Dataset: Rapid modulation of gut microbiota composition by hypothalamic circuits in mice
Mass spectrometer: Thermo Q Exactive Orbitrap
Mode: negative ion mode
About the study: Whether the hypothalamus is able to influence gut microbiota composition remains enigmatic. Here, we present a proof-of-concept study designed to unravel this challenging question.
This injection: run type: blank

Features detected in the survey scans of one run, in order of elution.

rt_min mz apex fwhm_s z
1.44 100.9346 2.4e6 13 -
1.44 169.8349 1.4e6 20 -
1.44 167.8377 1.1e6 23 -
1.44 115.9220 8.4e5 20 -
1.44 171.8327 6.7e5 20 -
1.44 145.9248 6.5e5 16 1
1.44 136.8928 5.2e5 16 -
1.44 153.8697 3.9e5 16 -
1.44 155.8667 2.7e5 20 -
1.50 91.0045 6.8e7 16 -
1.50 311.1686 7.6e6 13 -
1.50 325.1842 6.3e6 10 -
1.50 61.9884 3.9e6 20 -
1.50 339.1999 3.4e6 13 -
1.50 296.9814 1.5e6 136 1
1.50 145.0518 9.9e5 13 -
1.50 159.0673 8.4e5 13 -
1.50 197.8086 8.2e5 13 -
1.50 195.8115 6.7e5 13 -
1.50 144.9929 6.6e5 13 -
1.50 183.0044 5.0e5 13 -
1.50 171.0672 4.6e5 23 -
1.50 93.0101 4.4e5 10 -
1.50 113.0005 4.1e5 13 -
1.50 199.8056 4.0e5 13 -
1.50 118.9053 3.4e5 10 -
1.50 116.9084 3.4e5 10 -
1.55 129.0206 7.4e6 10 -
1.55 165.0203 6.6e6 10 -
1.55 121.0307 8.4e5 10 -
1.55 131.0361 5.8e5 13 -
1.61 89.0250 7.9e5 13 -
1.61 80.9752 6.9e5 23 -
1.61 173.0463 2.6e5 16 -
1.66 137.0364 5.3e5 10 -
1.71 119.9482 1.6e6 16 -
1.71 200.0320 4.6e5 13 -
1.77 115.0050 2.2e6 10 -
1.77 68.9957 1.2e6 13 -
1.93 117.0207 1.1e6 13 -
1.93 91.0013 5.0e5 39 -
1.98 61.9884 7.0e6 26 -
2.09 171.0131 9.4e5 13 -
2.15 66.0097 4.1e5 65 -
2.20 116.9298 1.9e6 52 -
2.25 126.9372 1.0e6 87 1
2.25 80.9752 6.9e5 45 -
2.25 92.9287 4.9e5 113 -
2.25 221.9032 2.5e5 113 -
2.31 160.8431 1.1e6 116 -
2.36 125.9301 4.7e5 116 -
2.47 132.8691 1.6e6 29 -
2.47 197.9637 2.8e5 120 -
2.52 255.8221 1.4e6 123 -
2.52 162.8402 1.1e6 116 -
2.52 134.8960 6.6e5 29 -
2.52 94.9258 3.5e5 113 -
2.52 164.8371 3.3e5 116 -
2.58 119.9483 1.9e6 87 -
2.58 86.0001 1.2e6 23 -
2.58 80.9752 7.9e5 16 -
2.58 121.9453 7.0e5 113 -
2.63 91.0014 5.5e5 36 -
2.63 182.9820 4.0e5 84 -
2.74 91.0044 7.5e7 55 1
2.79 134.0504 1.0e7 13 -
2.79 128.0366 4.1e6 13 1
2.79 116.9298 1.8e6 68 -
2.79 68.9958 1.2e6 68 -
2.79 219.0271 7.1e5 13 -
2.79 192.0085 5.4e5 16 -
2.79 170.0269 5.0e5 16 -
2.79 133.0470 3.8e5 13 -
2.79 213.0134 2.8e5 13 -
2.85 149.9956 5.2e6 52 -
2.85 80.9752 7.1e5 45 -
2.90 61.9883 9.0e6 68 -
2.90 133.9930 3.0e6 13 -
2.95 110.9771 6.3e5 13 -
2.95 126.9063 2.7e5 16 -
3.01 257.8191 1.3e6 133 -
3.01 259.8158 4.5e5 123 -
3.06 83.0255 4.6e5 120 -
3.06 66.0097 4.3e5 48 -
3.12 91.0043 7.5e7 42 -
3.12 216.8812 3.1e5 32 -
3.22 132.8691 1.4e6 19 -
3.22 144.9930 6.1e5 346 -
3.22 135.9221 3.6e5 116 -
3.28 126.9372 9.4e5 23 -
3.28 103.0048 2.7e5 130 -
3.33 61.9883 1.4e7 36 -
3.38 86.0001 1.3e6 78 -
3.44 146.9673 1.4e7 233 1
3.44 162.9411 1.9e6 26 -
3.44 161.9147 8.8e5 13 -
3.44 231.9438 8.7e5 26 -
3.49 245.9844 5.9e6 19 1
3.49 124.9854 4.3e6 16 -
3.49 243.8995 3.4e6 19 -
